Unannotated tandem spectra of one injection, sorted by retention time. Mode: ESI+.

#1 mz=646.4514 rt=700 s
|| peak_mz || Abundance ||
|| 115.0744 || 378 ||
|| 117.0922 || 779 ||
|| 175.1309 || 677 ||
|| 186.1248 || 434 ||
|| 233.1729 || 920 ||
|| 273.1849 || 364 ||
|| 291.2166 || 532 ||
|| 337.1074 || 661 ||
|| 389.2498 || 1000 ||
|| 447.2941 || 642 ||
|| 448.2989 || 478 ||
|| 505.3293 || 706 ||
|| 563.3789 || 562 ||
|| 621.4160 || 542 ||

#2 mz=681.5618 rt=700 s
|| peak_mz || Abundance ||
|| 210.1231 || 21 ||
|| 283.2631 || 30 ||
|| 284.2694 || 51 ||
|| 337.1017 || 373 ||
|| 338.1078 || 86 ||
|| 339.1088 || 36 ||
|| 365.1340 || 1000 ||
|| 366.1384 || 257 ||
|| 367.1433 || 56 ||
|| 679.5496 || 28 ||
|| 681.5599 || 810 ||

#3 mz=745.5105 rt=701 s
|| peak_mz || Abundance ||
|| 157.1216 || 301 ||
|| 175.1313 || 366 ||
|| 233.1737 || 319 ||
|| 380.2397 || 374 ||
|| 389.2513 || 354 ||
|| 409.2659 || 314 ||
|| 438.2826 || 394 ||
|| 447.2884 || 419 ||
|| 467.3055 || 413 ||
|| 505.3283 || 410 ||
|| 563.3777 || 348 ||
|| 621.4155 || 511 ||
|| 737.4977 || 638 ||
|| 745.5103 || 1000 ||

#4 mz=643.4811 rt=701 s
|| peak_mz || Abundance ||
|| 115.0744 || 542 ||
|| 117.0920 || 720 ||
|| 157.1231 || 456 ||
|| 175.1313 || 1000 ||
|| 215.1430 || 278 ||
|| 233.1734 || 736 ||
|| 371.2357 || 240 ||
|| 389.2503 || 607 ||
|| 390.2541 || 250 ||
|| 447.2935 || 758 ||
|| 505.3341 || 494 ||
|| 563.3751 || 631 ||
|| 621.4134 || 537 ||
|| 643.4791 || 383 ||

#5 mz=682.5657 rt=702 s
|| peak_mz || Abundance ||
|| 298.2724 || 36 ||
|| 331.2060 || 38 ||
|| 337.1012 || 446 ||
|| 338.1037 || 146 ||
|| 339.1199 || 34 ||
|| 361.2373 || 48 ||
|| 365.1355 || 1000 ||
|| 366.1371 || 474 ||
|| 367.1356 || 93 ||
|| 401.2312 || 87 ||
|| 402.2313 || 33 ||
|| 679.5485 || 49 ||
|| 680.5283 || 37 ||
|| 682.5613 || 869 ||

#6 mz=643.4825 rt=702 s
|| peak_mz || Abundance ||
|| 117.0917 || 980 ||
|| 157.1216 || 504 ||
|| 175.1316 || 918 ||
|| 186.1233 || 538 ||
|| 215.1414 || 316 ||
|| 233.1729 || 582 ||
|| 291.2131 || 427 ||
|| 389.2448 || 506 ||
|| 447.2913 || 1000 ||
|| 503.3229 || 344 ||
|| 505.3315 || 513 ||
|| 563.3804 || 997 ||
|| 564.3779 || 384 ||
|| 621.4172 || 936 ||

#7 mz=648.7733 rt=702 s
|| peak_mz || Abundance ||
|| 117.0908 || 73 ||
|| 175.1302 || 45 ||
|| 186.1238 || 42 ||
|| 337.1027 || 1000 ||
|| 338.1049 || 123 ||
|| 389.2448 || 60 ||
|| 409.2605 || 57 ||
|| 447.2906 || 86 ||
|| 467.3110 || 39 ||
|| 505.3304 || 71 ||
|| 563.3757 || 84 ||
|| 564.3683 || 39 ||
|| 621.4189 || 54 ||
|| 648.7714 || 132 ||

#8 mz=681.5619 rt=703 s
|| peak_mz || Abundance ||
|| 283.2584 || 59 ||
|| 284.2661 || 46 ||
|| 337.1030 || 453 ||
|| 338.1021 || 108 ||
|| 365.1349 || 1000 ||
|| 366.1361 || 199 ||
|| 367.1407 || 36 ||
|| 401.2322 || 29 ||
|| 679.5359 || 41 ||
|| 679.5794 || 34 ||
|| 681.5636 || 621 ||

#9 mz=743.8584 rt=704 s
|| peak_mz || Abundance ||
|| 117.0917 || 766 ||
|| 157.1212 || 569 ||
|| 175.1325 || 1000 ||
|| 186.1223 || 802 ||
|| 215.1445 || 557 ||
|| 233.1733 || 928 ||
|| 273.1849 || 560 ||
|| 337.1051 || 462 ||
|| 447.2896 || 772 ||
|| 505.3335 || 486 ||
|| 563.3749 || 651 ||
|| 621.4187 || 690 ||
|| 679.4557 || 474 ||
|| 737.5001 || 859 ||

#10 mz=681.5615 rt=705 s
|| peak_mz || Abundance ||
|| 283.2696 || 40 ||
|| 284.2648 || 42 ||
|| 337.1024 || 355 ||
|| 338.1052 || 81 ||
|| 343.2192 || 20 ||
|| 362.2345 || 28 ||
|| 365.1350 || 1000 ||
|| 366.1384 || 203 ||
|| 367.1354 || 49 ||
|| 401.2295 || 56 ||
|| 679.5511 || 30 ||
|| 681.5636 || 340 ||

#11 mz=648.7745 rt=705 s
|| peak_mz || Abundance ||
|| 175.1328 || 47 ||
|| 233.1735 || 60 ||
|| 291.2175 || 55 ||
|| 337.1038 || 1000 ||
|| 338.1076 || 133 ||
|| 380.2432 || 52 ||
|| 389.2502 || 90 ||
|| 409.2717 || 48 ||
|| 438.2832 || 63 ||
|| 447.2927 || 77 ||
|| 505.3336 || 113 ||
|| 563.3806 || 94 ||
|| 621.4185 || 100 ||
|| 648.7766 || 219 ||

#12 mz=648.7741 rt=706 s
|| peak_mz || Abundance ||
|| 117.0917 || 69 ||
|| 175.1315 || 74 ||
|| 233.1735 || 46 ||
|| 337.1033 || 1000 ||
|| 338.1085 || 66 ||
|| 389.2521 || 51 ||
|| 438.2866 || 58 ||
|| 447.2912 || 121 ||
|| 467.3024 || 42 ||
|| 505.3322 || 107 ||
|| 563.3776 || 100 ||
|| 621.4216 || 68 ||
|| 622.4203 || 44 ||
|| 648.7739 || 186 ||

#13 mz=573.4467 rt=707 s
|| peak_mz || Abundance ||
|| 136.1195 || 82 ||
|| 227.1951 || 171 ||
|| 228.2016 || 104 ||
|| 233.1139 || 1000 ||
|| 234.1102 || 138 ||
|| 243.0872 || 62 ||
|| 261.1083 || 116 ||
|| 263.1616 || 86 ||
|| 277.1851 || 63 ||
|| 291.1949 || 188 ||
|| 292.1949 || 68 ||
|| 337.1102 || 138 ||
|| 365.1412 || 72 ||
|| 573.4493 || 470 ||

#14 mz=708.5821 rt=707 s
|| peak_mz || Abundance ||
|| 279.2351 || 23 ||
|| 311.2872 || 49 ||
|| 312.2929 || 34 ||
|| 337.1035 || 26 ||
|| 365.0907 || 30 ||
|| 365.1341 || 1000 ||
|| 366.1393 || 175 ||
|| 383.3726 || 25 ||
|| 401.2323 || 21 ||
|| 425.2655 || 25 ||
|| 427.2020 || 35 ||
|| 583.3801 || 29 ||
|| 705.5317 || 43 ||
|| 708.5813 || 523 ||

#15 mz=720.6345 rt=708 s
|| peak_mz || Abundance ||
|| 125.0941 || 64 ||
|| 166.1280 || 64 ||
|| 195.1157 || 76 ||
|| 235.1637 || 71 ||
|| 255.2284 || 85 ||
|| 283.2635 || 1000 ||
|| 284.2694 || 131 ||
|| 309.2751 || 105 ||
|| 421.3574 || 70 ||
|| 465.3693 || 99 ||
|| 467.3327 || 65 ||
|| 563.3884 || 72 ||
|| 717.5548 || 181 ||
|| 718.5507 || 108 ||

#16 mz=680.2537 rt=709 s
|| peak_mz || Abundance ||
|| 283.2590 || 159 ||
|| 284.2610 || 98 ||
|| 337.1037 || 517 ||
|| 338.1081 || 103 ||
|| 365.1347 || 1000 ||
|| 366.1404 || 164 ||

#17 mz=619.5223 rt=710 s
|| peak_mz || Abundance ||
|| 116.0336 || 41 ||
|| 147.0146 || 45 ||
|| 195.1717 || 41 ||
|| 209.1146 || 76 ||
|| 227.1993 || 103 ||
|| 283.2550 || 55 ||
|| 305.1373 || 61 ||
|| 305.1743 || 59 ||
|| 310.2707 || 61 ||
|| 311.2838 || 207 ||
|| 312.2967 || 47 ||
|| 486.3922 || 43 ||
|| 617.4859 || 222 ||
|| 619.5255 || 1000 ||

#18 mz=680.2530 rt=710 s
|| peak_mz || Abundance ||
|| 243.0972 || 27 ||
|| 283.2632 || 187 ||
|| 284.2646 || 65 ||
|| 337.1041 || 543 ||
|| 338.1080 || 116 ||
|| 339.1005 || 29 ||
|| 365.1342 || 1000 ||
|| 366.1346 || 254 ||
|| 367.1343 || 30 ||
|| 677.4867 || 30 ||

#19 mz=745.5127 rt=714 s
|| peak_mz || Abundance ||
|| 117.0922 || 449 ||
|| 175.1323 || 510 ||
|| 233.1709 || 599 ||
|| 309.2761 || 458 ||
|| 389.2510 || 468 ||
|| 409.2570 || 393 ||
|| 438.2925 || 479 ||
|| 505.3365 || 428 ||
|| 621.4153 || 524 ||
|| 679.4534 || 419 ||
|| 737.5047 || 641 ||
|| 738.5049 || 379 ||
|| 743.5380 || 342 ||
|| 745.5145 || 1000 ||

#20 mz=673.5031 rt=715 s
|| peak_mz || Abundance ||
|| 231.0989 || 90 ||
|| 265.0883 || 90 ||
|| 283.2619 || 1000 ||
|| 284.2621 || 89 ||
|| 325.2757 || 231 ||
|| 333.1685 || 132 ||
|| 385.2340 || 97 ||
|| 389.2232 || 114 ||
|| 467.3586 || 107 ||
|| 607.4951 || 96 ||
|| 648.4341 || 113 ||
|| 670.6120 || 92 ||
|| 671.4843 || 137 ||
|| 673.5104 || 583 ||

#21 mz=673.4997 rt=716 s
|| peak_mz || Abundance ||
|| 119.0840 || 100 ||
|| 125.1054 || 122 ||
|| 163.0761 || 101 ||
|| 197.0812 || 105 ||
|| 283.2633 || 1000 ||
|| 284.2578 || 112 ||
|| 333.1629 || 285 ||
|| 365.1345 || 137 ||
|| 387.2561 || 107 ||
|| 648.4532 || 112 ||
|| 649.1445 || 109 ||
|| 670.5033 || 110 ||
|| 671.4818 || 187 ||
|| 673.5003 || 580 ||

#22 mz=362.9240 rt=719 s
|| peak_mz || Abundance ||
|| 90.9741 || 99 ||
|| 105.0343 || 541 ||
|| 106.0385 || 40 ||
|| 148.0093 || 54 ||
|| 158.9638 || 146 ||
|| 163.0749 || 1000 ||
|| 163.1257 || 71 ||
|| 164.0785 || 225 ||
|| 165.0799 || 38 ||
|| 239.0999 || 57 ||
|| 243.1014 || 104 ||
|| 246.1125 || 38 ||
|| 251.0396 || 41 ||
|| 279.0251 || 55 ||

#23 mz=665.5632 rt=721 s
|| peak_mz || Abundance ||
|| 117.0920 || 46 ||
|| 175.1295 || 49 ||
|| 197.1146 || 36 ||
|| 226.9536 || 57 ||
|| 233.1767 || 34 ||
|| 291.2180 || 41 ||
|| 342.2134 || 37 ||
|| 365.1302 || 53 ||
|| 371.2355 || 42 ||
|| 447.2903 || 37 ||
|| 505.3304 || 52 ||
|| 621.4075 || 51 ||
|| 663.5518 || 1000 ||
|| 665.5621 || 295 ||

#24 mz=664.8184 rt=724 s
|| peak_mz || Abundance ||
|| 99.0775 || 328 ||
|| 115.0744 || 335 ||
|| 117.0913 || 326 ||
|| 157.1230 || 514 ||
|| 175.1337 || 1000 ||
|| 186.1223 || 560 ||
|| 233.1739 || 355 ||
|| 273.1848 || 362 ||
|| 389.2511 || 376 ||
|| 447.2956 || 302 ||
|| 505.3283 || 296 ||
|| 621.4216 || 394 ||
|| 622.4261 || 302 ||
|| 661.5036 || 292 ||

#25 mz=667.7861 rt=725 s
|| peak_mz || Abundance ||
|| 175.1350 || 109 ||
|| 226.9474 || 112 ||
|| 233.1750 || 107 ||
|| 255.1562 || 126 ||
|| 351.2140 || 119 ||
|| 365.1401 || 332 ||
|| 389.2503 || 111 ||
|| 409.2673 || 131 ||
|| 447.2943 || 132 ||
|| 563.3734 || 215 ||
|| 621.4160 || 193 ||
|| 664.5569 || 828 ||
|| 665.5649 || 1000 ||
|| 667.7892 || 436 ||

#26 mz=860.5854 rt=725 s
|| peak_mz || Abundance ||
|| 245.2283 || 102 ||
|| 316.6943 || 86 ||
|| 365.1396 || 142 ||
|| 424.3635 || 93 ||
|| 547.4056 || 117 ||
|| 549.4260 || 92 ||
|| 680.6244 || 83 ||
|| 792.5941 || 1000 ||
|| 793.5948 || 331 ||
|| 794.6129 || 149 ||
|| 814.5742 || 130 ||
|| 857.5896 || 106 ||
|| 858.6168 || 98 ||
|| 858.6756 || 88 ||

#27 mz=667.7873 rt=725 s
|| peak_mz || Abundance ||
|| 117.0888 || 171 ||
|| 157.1199 || 228 ||
|| 175.1321 || 282 ||
|| 233.1750 || 164 ||
|| 273.1883 || 174 ||
|| 389.2504 || 302 ||
|| 447.2920 || 232 ||
|| 467.3050 || 149 ||
|| 496.8268 || 226 ||
|| 505.3342 || 316 ||
|| 563.3852 || 194 ||
|| 664.5579 || 809 ||
|| 665.5648 || 1000 ||
|| 667.7822 || 772 ||

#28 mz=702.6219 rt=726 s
|| peak_mz || Abundance ||
|| 109.1052 || 72 ||
|| 151.1089 || 77 ||
|| 151.1438 || 68 ||
|| 309.2804 || 1000 ||
|| 311.2845 || 224 ||
|| 327.1974 || 73 ||
|| 365.1335 || 349 ||
|| 373.0986 || 90 ||
|| 398.3925 || 82 ||
|| 430.9166 || 99 ||
|| 699.4869 || 111 ||
|| 699.5573 || 102 ||
|| 700.5924 || 88 ||
|| 702.6315 || 146 ||

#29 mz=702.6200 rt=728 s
|| peak_mz || Abundance ||
|| 83.0843 || 99 ||
|| 133.1090 || 106 ||
|| 226.9472 || 163 ||
|| 309.2769 || 1000 ||
|| 310.2812 || 355 ||
|| 311.2822 || 144 ||
|| 311.3133 || 116 ||
|| 355.0640 || 102 ||
|| 365.1347 || 530 ||
|| 437.3894 || 105 ||
|| 631.4637 || 183 ||
|| 699.4804 || 166 ||
|| 699.5156 || 116 ||
|| 699.5670 || 195 ||

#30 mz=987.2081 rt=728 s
|| peak_mz || Abundance ||
|| 115.0769 || 269 ||
|| 157.1234 || 288 ||
|| 159.1393 || 264 ||
|| 175.1324 || 825 ||
|| 206.1401 || 325 ||
|| 215.1439 || 316 ||
|| 233.1750 || 348 ||
|| 244.1638 || 295 ||
|| 273.1944 || 346 ||
|| 563.3859 || 255 ||
|| 737.5038 || 256 ||
|| 984.7535 || 558 ||
|| 985.2345 || 737 ||
|| 987.2072 || 1000 ||

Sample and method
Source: Homo sapiens
Instrument: maXis
Study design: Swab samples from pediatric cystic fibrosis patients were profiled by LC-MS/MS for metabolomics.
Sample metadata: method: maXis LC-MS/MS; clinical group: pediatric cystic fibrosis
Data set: Pediatric CF samples
Repository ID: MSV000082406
